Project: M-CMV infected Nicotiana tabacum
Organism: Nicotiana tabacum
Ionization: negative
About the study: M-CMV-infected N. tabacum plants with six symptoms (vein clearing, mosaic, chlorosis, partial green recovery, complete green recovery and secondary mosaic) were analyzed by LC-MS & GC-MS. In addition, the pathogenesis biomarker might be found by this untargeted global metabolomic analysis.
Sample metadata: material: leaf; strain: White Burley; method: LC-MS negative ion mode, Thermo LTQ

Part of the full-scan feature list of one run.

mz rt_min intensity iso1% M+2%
399.3 4.39 6.3e3 26 -
329.3 4.40 1.9e5 20 3
671.6 4.42 9.7e3 35 14
618.5 4.42 8.9e3 37 -
803.4 4.43 2.7e5 44 12
825.4 4.43 9.9e3 46 14
401.4 4.43 8.0e3 - -
327.3 4.44 7.2e3 32 -
329.4 4.45 4.0e4 21 -
353.3 4.46 3.7e4 21 -
456.5 4.50 1.9e4 29 5
413.3 4.50 1.5e4 29 15
311.3 4.53 1.2e4 27 -
523.3 4.57 7.3e3 - -
309.2 4.61 1.7e4 23 -
197.1 4.63 8.8e3 - -
579.4 4.63 6.1e3 30 13
835.3 4.66 7.1e3 36 15
309.2 4.67 2.9e4 21 -
747.4 4.68 8.4e3 49 13
555.3 4.68 7.3e3 26 15
217.2 4.69 8.3e3 12 -
453.3 4.70 2.5e4 25 5
157.1 4.71 1.8e4 - -
187.1 4.73 1.7e4 12 -
293.2 4.76 2.1e5 17 3
586.9 4.76 1.2e4 - -
395.3 4.76 1.2e4 21 -
377.1 4.76 1.1e4 24 -
423.3 4.80 7.3e3 24 -
673.3 4.81 1.7e4 36 10
447.3 4.83 1.2e4 25 -
311.3 4.84 6.5e3 - -
629.1 4.85 8.7e3 28 10
133.0 4.86 1.7e4 - -
483.1 4.88 1.3e4 27 -
489.2 4.88 6.9e3 27 -
423.4 4.90 9.8e3 24 22
381.2 4.91 6.6e3 - -
309.3 4.92 4.4e4 22 -
397.3 4.92 3.3e4 23 -
441.0 4.92 2.1e4 30 10
667.5 4.92 1.2e4 - -
440.2 4.92 9.3e3 - -
801.3 4.93 7.8e3 47 -
277.2 4.94 9.8e3 19 -
291.3 4.95 2.8e4 16 -
287.3 4.96 7.0e3 - -
211.2 4.96 6.6e3 26 -
437.3 4.96 1.0e4 22 -
265.2 4.96 6.9e3 19 -
190.3 4.99 3.2e5 10 1
226.2 4.99 1.2e4 - -
291.3 4.99 8.0e3 26 -
188.4 4.99 6.1e3 - -
171.2 5.00 6.4e3 - -
309.3 5.02 2.0e4 - -
505.5 5.03 2.6e4 34 19
337.2 5.04 5.2e4 23 7
380.8 5.04 1.3e4 - -
292.3 5.04 6.1e3 - -
311.4 5.04 2.1e4 30 -
307.3 5.04 6.2e3 - -
277.3 5.05 1.0e4 20 -
523.3 5.07 7.8e3 29 -
447.3 5.09 2.7e4 - -
483.3 5.09 6.2e3 25 -
267.3 5.09 1.8e4 21 -
437.4 5.09 8.4e3 21 -
365.3 5.10 9.2e3 23 -
92.1 5.11 6.7e3 - -
309.3 5.12 2.1e4 26 -
269.3 5.12 2.0e4 22 -
645.5 5.12 6.0e3 - -
291.3 5.12 1.3e5 - -
292.5 5.12 4.3e4 - -
529.4 5.12 7.9e3 37 -
293.3 5.13 1.9e5 22 4
561.4 5.13 8.9e3 31 -
315.4 5.14 6.0e4 25 -
397.3 5.14 1.6e4 23 -
817.6 5.14 7.2e3 - -
313.4 5.15 3.1e4 - -
277.2 5.15 1.5e4 17 -
271.4 5.16 8.8e3 24 -
607.1 5.16 1.8e4 33 14
249.3 5.16 6.0e3 - -
314.5 5.17 8.8e3 - -
315.4 5.18 9.6e4 22 6
818.3 5.19 3.7e4 - -
321.3 5.20 3.5e4 23 -
263.3 5.20 1.2e4 31 -
293.3 5.20 3.3e4 24 -
635.2 5.20 2.3e4 22 -
456.7 5.21 4.5e4 - -
179.1 5.21 1.9e4 - -
343.3 5.21 1.2e4 - -
579.2 5.21 8.2e3 33 20
775.6 5.21 7.0e3 70 -
277.4 5.21 6.0e3 - -
633.0 5.22 2.1e4 31 -
413.2 5.22 6.8e3 - -
649.1 5.22 6.7e3 40 -
819.3 5.23 1.6e4 34 -
633.2 5.23 1.2e4 52 -
319.4 5.23 1.2e4 30 -
341.3 5.23 1.0e4 - -
593.2 5.24 1.2e4 - -
222.4 5.24 7.3e3 27 -
621.1 5.24 1.6e5 30 7
399.3 5.24 1.5e4 23 -
551.2 5.24 7.8e3 25 -
199.2 5.25 5.5e4 11 3
295.3 5.27 2.1e5 21 -
297.4 5.27 1.8e5 21 -
832.2 5.27 3.7e4 - -
385.3 5.27 1.5e4 - -
355.2 5.27 7.2e3 - -
339.0 5.27 6.9e3 - -
277.3 5.28 5.0e4 20 -
249.3 5.28 2.2e4 23 -
579.1 5.28 1.1e4 35 -
307.3 5.28 7.5e3 - -
593.1 5.29 1.9e4 31 -
265.3 5.30 1.3e5 14 5
663.1 5.30 2.1e4 27 -
900.9 5.30 1.7e4 37 24
358.8 5.30 1.1e4 - -
928.8 5.30 6.1e3 39 -
321.3 5.30 2.1e4 24 -
932.9 5.30 8.9e3 44 -
675.1 5.30 6.4e3 - -
635.2 5.31 4.1e5 27 7
551.2 5.31 1.9e4 23 9
681.0 5.31 9.9e3 - -
682.1 5.31 7.2e3 - -
398.6 5.31 6.8e3 - -
149.1 5.31 6.4e3 - -
238.5 5.31 6.0e3 - -
213.2 5.33 9.0e5 14 1
93.0 5.33 4.0e4 - -
124.0 5.34 1.3e4 - -
299.4 5.34 4.1e4 22 -
297.4 5.35 8.3e4 24 -
593.1 5.35 3.6e4 31 13
311.3 5.36 1.4e5 20 9
677.2 5.36 3.2e4 34 11
309.3 5.36 2.0e4 - -
372.4 5.36 6.7e3 - -
373.0 5.37 2.1e4 34 29
577.5 5.37 1.1e4 47 -
627.6 5.37 9.9e3 31 -
269.3 5.37 2.7e4 20 -
657.5 5.37 1.1e4 - -
641.6 5.38 2.9e4 38 10
840.1 5.38 1.3e4 - -
321.3 5.38 1.1e4 21 -
879.8 5.38 7.5e3 - -
254.4 5.39 2.3e6 16 2
253.6 5.39 5.7e5 - -
509.4 5.39 4.1e4 - -
508.5 5.39 3.0e4 - -
353.3 5.39 1.4e4 34 15
300.4 5.39 1.1e4 - -
431.4 5.39 8.2e3 34 -
507.5 5.39 6.4e3 - -
386.5 5.39 6.2e3 - -
505.5 5.39 1.4e4 24 -
647.5 5.39 9.5e3 51 -
826.3 5.39 8.7e3 69 -
699.5 5.39 6.1e3 54 -
227.3 5.40 1.1e5 16 3
655.6 5.40 5.3e4 41 -
653.5 5.40 1.1e4 55 -
635.1 5.41 9.9e3 - -
397.4 5.41 9.6e3 - -
277.3 5.41 2.3e5 19 -
669.6 5.42 5.8e4 45 13
387.0 5.42 2.0e4 34 19
295.4 5.42 1.5e4 31 -
184.1 5.42 1.3e4 - -
334.5 5.42 1.0e4 28 -
221.3 5.42 9.9e3 - -
441.4 5.42 6.6e3 - -
325.3 5.43 1.6e5 22 9
386.9 5.43 2.5e4 28 16
667.6 5.43 6.8e3 - -
668.9 5.43 6.4e3 - -
293.3 5.43 2.0e4 20 -
683.5 5.44 1.3e4 45 -
681.7 5.44 1.1e4 52 -
301.3 5.45 3.5e4 24 -
881.3 5.45 9.0e3 - -
244.3 5.45 7.8e3 24 -
253.3 5.46 5.6e4 - -
485.3 5.46 1.5e4 28 -
653.5 5.46 1.5e4 30 -
792.7 5.46 1.4e4 59 -
271.5 5.47 2.2e4 20 -
433.4 5.47 1.7e4 23 -
845.3 5.47 1.7e4 45 -
695.6 5.47 1.5e4 43 -
507.5 5.47 1.2e4 32 -
269.4 5.47 1.0e4 - -
270.5 5.47 9.9e3 - -
242.3 5.47 1.5e4 20 -
297.4 5.47 1.5e4 26 -
157.2 5.47 1.1e4 - -
481.4 5.48 1.0e5 32 10
241.3 5.48 4.5e4 - -
860.2 5.48 1.0e4 - -
844.3 5.49 3.3e4 - -
401.0 5.49 1.1e4 - -
279.3 5.50 1.4e5 18 -
339.4 5.50 7.3e4 19 8
400.6 5.50 1.1e4 - -
818.5 5.50 9.2e3 - -
555.5 5.50 2.4e4 29 12
291.4 5.50 6.7e3 17 -
675.3 5.51 7.4e4 33 12
868.3 5.51 1.2e4 - -
680.8 5.51 7.1e3 - -
205.3 5.52 2.7e4 15 -
485.5 5.52 1.2e4 28 22
571.4 5.53 1.4e4 27 -
765.6 5.53 1.0e4 - -
766.6 5.53 9.4e3 54 -
305.2 5.53 2.5e5 21 2
331.4 5.53 2.0e5 27 8
882.1 5.53 3.2e4 41 -
446.5 5.53 3.0e4 - -
267.3 5.53 9.7e3 21 -
839.7 5.53 7.0e3 - -
814.0 5.53 7.0e3 - -
373.4 5.53 6.2e3 - -
483.4 5.54 2.5e4 25 -
489.3 5.54 2.2e4 26 7
833.7 5.54 2.0e4 - -
409.4 5.54 1.3e4 - -
763.3 5.54 1.1e4 - -
778.2 5.54 1.0e4 - -
869.4 5.54 9.6e3 - -
660.8 5.54 9.3e3 45 -
683.6 5.54 9.1e3 - -
719.7 5.54 6.3e3 - -
286.6 5.55 8.1e4 23 -
285.6 5.55 2.1e4 - -
284.5 5.55 6.7e3 - -
675.3 5.56 6.8e4 32 -
396.4 5.56 1.1e4 - -
697.6 5.56 1.3e4 34 -
397.4 5.56 7.4e3 - -
255.3 5.57 1.2e6 16 2
473.4 5.57 4.7e5 31 8
534.9 5.57 4.9e4 20 -
301.2 5.57 1.2e4 26 -
804.3 5.57 1.0e4 80 -
509.5 5.57 9.1e3 - -
811.7 5.58 6.8e3 - -
762.8 5.58 6.3e3 - -
513.3 5.59 2.5e4 26 -
645.7 5.59 1.4e4 - -
495.5 5.59 8.3e3 30 -
423.4 5.59 8.2e3 32 -
281.4 5.60 7.2e5 20 -
186.1 5.60 1.1e4 - -
299.3 5.60 7.9e3 - -
485.5 5.61 1.4e4 35 -
562.8 5.61 6.4e3 54 -
489.3 5.61 6.0e3 - -
812.2 5.62 9.4e3 - -
269.4 5.63 3.4e4 22 -
841.6 5.63 1.6e4 - -
677.4 5.63 1.2e4 37 26
345.4 5.64 3.8e5 26 9
302.6 5.64 1.5e4 24 -
812.5 5.64 9.7e3 - -
832.8 5.64 3.7e4 - -
513.2 5.64 2.5e4 - -
789.1 5.64 1.1e4 - -
831.1 5.64 8.2e3 - -
476.5 5.64 8.2e3 - -
373.4 5.64 6.2e3 - -
856.1 5.65 1.5e5 48 -
445.5 5.65 7.3e4 - -
759.7 5.65 2.2e4 - -
803.2 5.65 1.4e4 - -
219.3 5.66 7.6e4 15 2
398.0 5.66 1.7e4 - -
185.1 5.66 1.0e4 - -
813.4 5.66 7.0e3 - -
336.5 5.67 1.2e5 27 4
842.3 5.67 5.0e4 55 -
411.9 5.67 4.8e4 26 5
379.9 5.67 2.3e4 - -
485.5 5.67 2.6e4 31 -
411.2 5.67 8.6e3 - -
659.8 5.68 1.5e4 - -
677.3 5.68 8.7e3 - -
397.3 5.68 6.8e3 - -
722.6 5.69 1.7e4 68 -
400.1 5.69 1.0e4 - -
802.5 5.69 8.6e3 - -
499.5 5.70 6.2e4 31 8
776.6 5.71 8.3e3 - -
646.8 5.71 6.3e3 - -
855.3 5.72 2.2e4 - -
339.4 5.72 1.2e4 32 -
711.0 5.73 1.8e4 32 -
697.0 5.73 6.6e3 - -
831.9 5.74 6.2e4 - -
525.6 5.74 1.6e4 39 19
653.4 5.74 1.2e4 32 29
599.4 5.74 7.7e3 33 -
318.6 5.75 1.6e6 21 2
317.8 5.75 4.9e5 - -
316.8 5.75 9.6e4 - -
637.6 5.75 4.6e4 41 13
636.6 5.75 3.1e4 - -
364.3 5.75 8.8e3 - -
663.9 5.75 8.5e3 - -
315.7 5.75 7.4e3 - -
635.4 5.75 7.4e3 - -
650.6 5.75 7.0e3 36 -
675.8 5.75 6.5e3 - -
664.7 5.76 9.5e3 51 -
635.7 5.76 7.4e3 - -
817.7 5.78 9.1e3 - -
283.4 5.79 9.1e5 19 2
641.3 5.79 1.6e4 59 -
567.0 5.79 1.6e4 - -
629.1 5.79 6.7e3 - -
841.1 5.80 7.7e3 - -
640.7 5.80 7.3e3 - -
375.3 5.80 6.9e3 - -
350.7 5.80 6.3e3 35 -
653.6 5.81 8.8e3 - -
772.6 5.81 6.4e3 - -
654.5 5.81 6.5e3 - -
860.2 5.83 1.2e4 28 -
761.7 5.83 8.6e3 - -
869.7 5.83 6.5e3 - -
832.1 5.84 8.0e4 - -
173.0 5.84 1.5e4 - -
840.1 5.84 1.4e4 - -
309.5 5.84 1.1e4 21 -
768.7 5.84 8.9e3 - -
356.5 5.84 1.6e5 - -
714.4 5.84 3.0e4 - -
375.2 5.84 2.1e4 24 21
874.7 5.84 1.5e4 64 -
432.6 5.84 1.4e4 - -
748.6 5.84 1.3e4 - -
398.6 5.84 1.1e4 - -
418.4 5.84 1.0e4 - -
724.7 5.84 9.3e3 53 -
773.7 5.84 8.1e3 75 -
689.1 5.84 8.1e3 43 -
870.4 5.84 7.9e3 41 -
667.0 5.84 6.4e3 - -
916.9 5.84 6.0e3 49 -
400.9 5.85 1.2e6 17 -
283.4 5.85 8.2e5 20 3
357.1 5.85 7.0e5 19 4
715.1 5.85 2.1e5 41 -
91.0 5.85 1.6e5 6 -
135.0 5.85 1.5e5 6 3
858.1 5.85 1.1e5 - -
399.6 5.85 6.7e4 - -
789.6 5.85 1.8e4 - -
760.7 5.85 1.7e4 - -
703.0 5.85 1.4e4 34 -
123.0 5.85 8.5e3 - -
833.8 5.86 2.6e4 - -
775.9 5.86 1.4e4 - -
447.6 5.86 1.4e4 - -
167.1 5.86 7.6e3 - -
780.3 5.86 6.0e3 - -
112.0 5.87 3.8e4 - -
845.3 5.87 1.3e4 - -
817.5 5.87 1.2e4 - -
762.7 5.87 9.7e3 - -
776.5 5.88 2.8e4 - -
815.8 5.88 7.2e3 - -
859.2 5.89 3.7e4 - -
536.6 5.89 1.9e4 46 -
763.3 5.90 4.9e4 40 -
616.7 5.90 1.6e4 37 -
742.0 5.90 8.2e3 - -
777.2 5.91 1.5e5 42 11
846.3 5.92 8.1e3 - -
480.4 5.93 1.0e5 32 7
742.7 5.93 2.2e4 55 -
816.5 5.93 1.8e4 - -
740.7 5.94 8.2e3 - -
867.3 5.97 9.0e3 - -
598.9 5.97 8.4e3 - -
599.4 5.98 3.2e4 31 11
736.7 5.99 1.5e4 50 -
527.5 5.99 8.9e3 25 -
